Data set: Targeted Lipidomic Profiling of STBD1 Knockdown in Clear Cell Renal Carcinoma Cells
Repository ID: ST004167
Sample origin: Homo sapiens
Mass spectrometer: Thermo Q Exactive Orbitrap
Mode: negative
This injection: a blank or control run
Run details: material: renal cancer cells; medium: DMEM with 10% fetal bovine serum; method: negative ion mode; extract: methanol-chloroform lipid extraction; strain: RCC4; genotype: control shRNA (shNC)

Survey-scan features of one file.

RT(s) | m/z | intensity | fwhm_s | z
1126 | 219.087 | 1.4e4 | 20 | -
1126 | 363.808 | 1.2e4 | 91 | -
1127 | 356.846 | 4.5e4 | 208 | -
1127 | 346.817 | 2.9e4 | 112 | -
1127 | 328.757 | 1.8e4 | 36 | -
1127 | 345.192 | 1.6e4 | 73 | -
1127 | 319.818 | 1.3e4 | 77 | -
1127 | 275.150 | 1.1e4 | 34 | -
1127 | 565.834 | 1.1e4 | 39 | -
1127 | 207.102 | 1.1e4 | 44 | -
1129 | 344.886 | 5.0e4 | 128 | -
1129 | 241.758 | 2.3e4 | 140 | -
1129 | 272.231 | 1.6e4 | 131 | -
1129 | 309.172 | 1.5e4 | 72 | -
1129 | 382.283 | 1.3e4 | 37 | -
1129 | 368.890 | 1.2e4 | 16 | -
1129 | 596.713 | 1.2e4 | 41 | -
1129 | 254.001 | 1.1e4 | 44 | -
1129 | 427.863 | 1.1e4 | 20 | -
1130 | 293.823 | 2.4e4 | 94 | -
1130 | 214.145 | 1.9e4 | 121 | -
1130 | 353.779 | 1.4e4 | 75 | -
1130 | 528.725 | 1.1e4 | 89 | -
1130 | 225.077 | 1.1e4 | 46 | -
1130 | 658.665 | 1.1e4 | 60 | -
1130 | 271.922 | 1.0e4 | 28 | -
1132 | 598.710 | 2.7e4 | 128 | -
1134 | 424.834 | 5.5e4 | 235 | -
1134 | 536.884 | 1.1e4 | 44 | -
1135 | 491.360 | 2.1e4 | 117 | -
1135 | 594.843 | 1.3e4 | 31 | -
1135 | 334.792 | 1.3e4 | 49 | -
1135 | 250.145 | 1.2e4 | 11 | -
1135 | 410.868 | 1.2e4 | 39 | -
1135 | 311.169 | 1.1e4 | 11 | -
1137 | 278.830 | 5.7e4 | 165 | -
1137 | 295.820 | 3.0e4 | 109 | -
1137 | 343.249 | 1.2e4 | 93 | -
1137 | 673.875 | 1.1e4 | 18 | -
1137 | 502.633 | 1.1e4 | 50 | -
